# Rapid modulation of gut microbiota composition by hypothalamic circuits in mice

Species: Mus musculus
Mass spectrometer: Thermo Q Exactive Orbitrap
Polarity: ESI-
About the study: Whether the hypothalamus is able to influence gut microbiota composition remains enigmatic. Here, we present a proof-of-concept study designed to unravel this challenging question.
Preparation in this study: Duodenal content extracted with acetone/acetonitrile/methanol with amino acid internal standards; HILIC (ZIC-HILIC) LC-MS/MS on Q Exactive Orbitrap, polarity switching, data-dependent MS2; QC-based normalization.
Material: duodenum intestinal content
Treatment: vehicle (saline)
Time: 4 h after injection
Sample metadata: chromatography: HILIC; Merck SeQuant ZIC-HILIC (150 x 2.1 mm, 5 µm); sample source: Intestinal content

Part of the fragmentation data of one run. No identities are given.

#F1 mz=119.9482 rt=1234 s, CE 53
[61.9883, 10000] [91.9904, 956] [84.7866, 699] [86.2379, 682] [74.5603, 561] [75.9138, 533]

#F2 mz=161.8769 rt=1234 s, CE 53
[161.8774, 10000] [143.8670, 6934] [121.9190, 5923] [114.5974, 5391] [57.3398, 4377] [50.3938, 3628]

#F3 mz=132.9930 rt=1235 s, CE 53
[68.9959, 10000] [91.9928, 3795] [71.0141, 3446] [107.0869, 2847] [72.9184, 2797]

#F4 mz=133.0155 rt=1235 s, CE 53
[68.9959, 10000] [91.9935, 4407] [91.9887, 2710]

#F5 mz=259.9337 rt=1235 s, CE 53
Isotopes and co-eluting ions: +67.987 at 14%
[61.9884, 10000] [91.9894, 4829] [91.9945, 4265] [124.9759, 3022] [60.0003, 2529] [56.8914, 2478]

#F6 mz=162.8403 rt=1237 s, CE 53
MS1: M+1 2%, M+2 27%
[162.8404, 10000] [61.9884, 512] [85.1822, 329] [61.7632, 286] [50.3774, 271] [58.2842, 265]

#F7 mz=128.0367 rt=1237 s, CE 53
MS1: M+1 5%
[128.0368, 10000] [91.9929, 740] [95.3854, 656] [117.4216, 584] [54.0881, 485] [50.3801, 419]

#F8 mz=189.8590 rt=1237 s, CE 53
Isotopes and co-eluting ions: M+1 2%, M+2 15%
[61.9883, 10000] [143.8663, 5791] [161.8768, 4221] [189.8593, 682] [91.9905, 321] [77.9584, 223]

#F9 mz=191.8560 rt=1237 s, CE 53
[61.9884, 10000] [145.8642, 1731] [163.8752, 1220] [91.9894, 712] [61.0130, 356]

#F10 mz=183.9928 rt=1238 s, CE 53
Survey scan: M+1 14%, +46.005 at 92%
[68.9958, 10000] [57.9757, 6201] [69.9995, 6030] [113.9904, 2939] [91.9923, 1718]

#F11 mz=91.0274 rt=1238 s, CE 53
[65.4312, 10000] [55.4037, 8281]

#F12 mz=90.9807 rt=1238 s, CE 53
[68.6861, 10000] [81.6403, 9819] [68.4724, 9434] [51.5197, 8950] [69.2947, 8486] [81.4358, 8315] [82.2229, 8276] [50.1168, 7231] [52.2778, 7148]

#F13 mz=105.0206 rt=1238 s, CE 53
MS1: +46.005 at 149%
[59.0138, 10000] [77.0216, 1427] [80.7049, 1366] [54.9895, 1202] [51.1439, 1196] [72.4753, 1191] [61.3397, 1187] [70.2311, 1122]

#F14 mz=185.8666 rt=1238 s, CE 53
[61.9884, 10000] [139.8740, 6826] [57.9755, 4824] [91.9933, 4065] [91.9883, 3677] [157.8853, 3467] [76.0380, 2186] [57.0177, 2037]

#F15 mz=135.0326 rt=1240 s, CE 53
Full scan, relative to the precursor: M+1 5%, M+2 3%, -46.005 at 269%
[92.0262, 10000] [135.0327, 6929] [65.0146, 4578] [66.0098, 1877] [89.0252, 1106] [91.9921, 656] [133.0173, 403] [91.9539, 301]

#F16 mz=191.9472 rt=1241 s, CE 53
[145.8638, 10000] [163.8743, 4736] [163.8855, 775] [149.7893, 769] [179.1306, 670]

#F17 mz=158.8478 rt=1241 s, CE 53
[158.8487, 10000] [150.7058, 4314] [64.7309, 3755] [65.2149, 3723] [95.3182, 3640] [118.1795, 3547] [136.8902, 3337] [68.7911, 3315] [93.6379, 3164] [106.0826, 3079]

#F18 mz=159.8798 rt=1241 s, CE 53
[141.8699, 10000] [159.8805, 6943] [61.9883, 6826] [86.6893, 2177] [77.3640, 1895] [69.1738, 1854] [86.1460, 1812] [58.5348, 1700] [66.6385, 1688] [77.3261, 1650]

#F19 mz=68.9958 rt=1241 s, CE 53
[50.6768, 10000] [62.8420, 9541]

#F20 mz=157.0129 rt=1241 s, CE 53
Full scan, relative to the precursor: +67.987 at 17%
[89.0252, 10000] [91.9907, 4468] [115.2919, 3376] [134.2165, 3345] [50.4150, 2842] [71.4698, 2830] [74.0821, 2812] [58.5715, 2559] [57.7069, 2554] [53.5835, 2532] [60.2543, 2505]

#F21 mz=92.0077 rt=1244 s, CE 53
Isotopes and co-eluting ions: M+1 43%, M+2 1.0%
[78.9123, 10000] [61.4229, 9790] [50.7361, 9648] [53.0565, 9219]

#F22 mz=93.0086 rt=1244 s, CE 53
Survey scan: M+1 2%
[85.0241, 10000]

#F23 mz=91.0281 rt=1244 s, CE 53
[60.6783, 10000] [70.2395, 8628]

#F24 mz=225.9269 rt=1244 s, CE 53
[61.9883, 10000] [91.9903, 1126] [224.2716, 705] [209.9979, 674] [52.9643, 542]

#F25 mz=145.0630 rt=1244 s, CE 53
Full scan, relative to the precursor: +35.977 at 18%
[78.4606, 10000] [59.0806, 9819] [91.2543, 9526] [51.7135, 8892] [55.4267, 8623] [54.7746, 7812] [52.7937, 7593]

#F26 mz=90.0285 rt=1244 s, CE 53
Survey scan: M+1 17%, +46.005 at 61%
[90.0285, 10000] [53.3886, 4875] [71.6009, 4780] [85.4165, 4441] [57.3360, 4153] [51.4436, 3979]

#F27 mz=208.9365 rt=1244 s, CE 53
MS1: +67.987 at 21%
[61.9883, 10000] [91.9927, 1536] [106.1097, 1345] [121.0329, 1240]

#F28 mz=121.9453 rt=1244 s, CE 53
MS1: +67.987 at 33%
[61.9883, 10000] [94.0310, 3936] [87.0147, 1956] [59.0643, 1605]

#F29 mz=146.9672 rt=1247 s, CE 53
[61.9883, 10000]

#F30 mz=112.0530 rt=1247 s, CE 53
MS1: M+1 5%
[112.0531, 10000] [91.9901, 741] [63.3388, 405] [81.2910, 404] [85.7764, 403] [75.4411, 400]

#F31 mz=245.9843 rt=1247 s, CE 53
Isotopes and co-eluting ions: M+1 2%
[61.9883, 10000] [133.1121, 304] [117.9315, 266] [86.0347, 259]

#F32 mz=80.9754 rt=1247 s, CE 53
[70.1366, 10000] [52.5545, 9878] [73.0758, 9800] [58.4788, 9487] [51.9474, 9375]

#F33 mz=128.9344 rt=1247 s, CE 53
[84.9437, 10000] [91.9887, 4653] [91.9941, 3054]

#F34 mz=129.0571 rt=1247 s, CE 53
[84.9440, 10000] [105.0496, 2450] [51.9309, 2324] [64.9911, 2169]

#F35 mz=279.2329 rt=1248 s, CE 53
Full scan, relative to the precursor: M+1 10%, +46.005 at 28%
[91.9910, 10000] [125.5577, 5142] [66.6365, 4546] [59.6988, 4292] [163.9337, 4241] [166.2477, 3936] [73.2887, 3706]

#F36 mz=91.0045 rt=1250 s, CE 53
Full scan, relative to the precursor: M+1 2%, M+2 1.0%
[86.7082, 10000] [69.1082, 8989] [52.8868, 8350] [62.4623, 8198] [68.8627, 8110] [53.9475, 7388]

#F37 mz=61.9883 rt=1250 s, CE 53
[61.9884, 10000]

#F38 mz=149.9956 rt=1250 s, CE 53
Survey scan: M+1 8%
[82.9651, 10000] [53.4677, 7974] [63.0609, 7515]

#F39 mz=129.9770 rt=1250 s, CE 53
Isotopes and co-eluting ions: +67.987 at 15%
[61.9884, 10000] [111.2644, 446] [78.7949, 380] [61.8576, 341] [54.5136, 322]

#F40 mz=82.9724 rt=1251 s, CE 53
[79.4814, 10000] [76.8943, 9774] [58.5971, 9350] [53.5523, 8555] [54.0587, 7830]

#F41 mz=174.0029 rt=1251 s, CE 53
[61.9884, 10000] [91.9887, 1256] [64.9383, 867] [69.9149, 818]

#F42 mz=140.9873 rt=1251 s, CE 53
[91.9911, 10000] [80.9533, 4873] [117.1023, 4832] [85.9940, 4788] [115.9797, 4600] [57.0790, 4570] [99.8676, 4548] [92.1066, 4536] [85.0929, 4473] [108.0690, 4153] [65.0036, 4136] [60.9179, 4109] [134.9931, 4021] [58.8907, 3826] [122.0808, 3740] [62.0330, 3723] [50.9720, 3650] [59.0013, 3606] [88.9693, 3601] [52.9798, 3381] [66.0610, 3369] [69.9838, 3352]

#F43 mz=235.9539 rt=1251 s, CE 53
[61.9883, 10000] [91.9888, 1281] [70.0849, 869] [81.9835, 856] [78.9091, 767] [138.8446, 754]

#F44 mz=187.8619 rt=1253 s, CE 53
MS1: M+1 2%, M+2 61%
[61.9884, 10000] [141.8695, 5776] [159.8801, 3533] [187.8620, 456]

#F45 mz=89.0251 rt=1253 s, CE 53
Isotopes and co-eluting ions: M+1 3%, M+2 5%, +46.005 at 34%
[89.0252, 10000] [87.0097, 292] [71.0142, 203] [65.2783, 128]

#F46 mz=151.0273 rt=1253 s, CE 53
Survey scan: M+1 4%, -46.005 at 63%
[151.0277, 10000] [108.0215, 9487] [91.9919, 3232] [94.5691, 2727] [58.2937, 2515] [141.3869, 2252] [108.1715, 2137] [56.1777, 2052] [52.1732, 2010] [50.2146, 1608]

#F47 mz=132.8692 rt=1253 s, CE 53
[132.8695, 10000] [68.9960, 6226] [112.9867, 1941] [61.0528, 1671] [124.8841, 1492] [86.0674, 1368]

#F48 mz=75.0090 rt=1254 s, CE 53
[75.0090, 10000] [72.5580, 971]

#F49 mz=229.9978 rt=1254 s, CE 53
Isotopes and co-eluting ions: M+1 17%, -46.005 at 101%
[68.9958, 10000] [69.9992, 2061] [113.9902, 1583] [120.0128, 981] [72.0425, 914] [89.1082, 908] [197.8109, 886]

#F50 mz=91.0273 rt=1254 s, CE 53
[89.4883, 10000] [70.7082, 9243] [75.4364, 8301] [66.2881, 8218] [83.9171, 7661]

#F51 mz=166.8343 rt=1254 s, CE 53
[68.9955, 10000] [71.1391, 8237] [81.5874, 7666] [119.4719, 7139] [75.1143, 6855] [58.1586, 6187]

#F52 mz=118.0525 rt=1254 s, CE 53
[74.0251, 10000] [118.0526, 7871] [97.0218, 6460] [67.0706, 6343] [50.0610, 5039]

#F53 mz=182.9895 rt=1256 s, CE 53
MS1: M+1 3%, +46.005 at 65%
[68.9959, 10000] [112.9872, 2422]

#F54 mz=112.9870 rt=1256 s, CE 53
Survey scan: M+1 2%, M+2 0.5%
[68.9958, 10000] [112.9872, 374] [91.9900, 273]

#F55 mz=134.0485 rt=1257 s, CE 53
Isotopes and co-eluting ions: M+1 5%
[134.0490, 10000] [107.0374, 3604] [113.8579, 1576] [98.9110, 1302]

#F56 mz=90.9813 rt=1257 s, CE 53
[71.2562, 10000] [63.6366, 9834] [61.0807, 7827] [59.8894, 7031] [53.5964, 6816]

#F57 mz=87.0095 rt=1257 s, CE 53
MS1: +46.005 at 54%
[76.5971, 10000] [61.2735, 9971] [60.2001, 7905] [50.4957, 7256]

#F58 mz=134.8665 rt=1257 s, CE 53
[92.0263, 10000] [65.0145, 4175] [134.8671, 2399] [66.0098, 1619] [89.0252, 1146] [64.0067, 389] [66.0012, 284] [51.9373, 280]

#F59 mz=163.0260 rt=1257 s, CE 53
[61.9884, 10000] [86.9327, 2649] [70.4851, 2392] [63.7728, 2299] [65.3023, 2225]

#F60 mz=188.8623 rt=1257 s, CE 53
[61.9883, 10000] [142.8700, 6348] [160.8802, 5117] [133.0380, 2468] [91.9917, 2465] [127.8756, 2429] [126.0093, 2400] [77.8945, 2285] [109.0565, 2172] [58.9036, 2107]

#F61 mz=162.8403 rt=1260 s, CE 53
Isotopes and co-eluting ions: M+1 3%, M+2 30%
[162.8406, 10000] [61.9883, 949] [91.9916, 316] [108.8742, 302] [129.8712, 267]

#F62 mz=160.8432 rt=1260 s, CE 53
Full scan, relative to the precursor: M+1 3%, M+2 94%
[160.8435, 10000] [104.9889, 219] [83.3867, 209] [91.3787, 175] [60.0744, 172]

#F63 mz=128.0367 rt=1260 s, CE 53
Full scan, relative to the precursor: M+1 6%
[128.0368, 10000] [83.8212, 569] [87.9927, 535] [83.5117, 531] [86.6989, 490] [50.7697, 479] [52.5370, 468] [50.2129, 426]
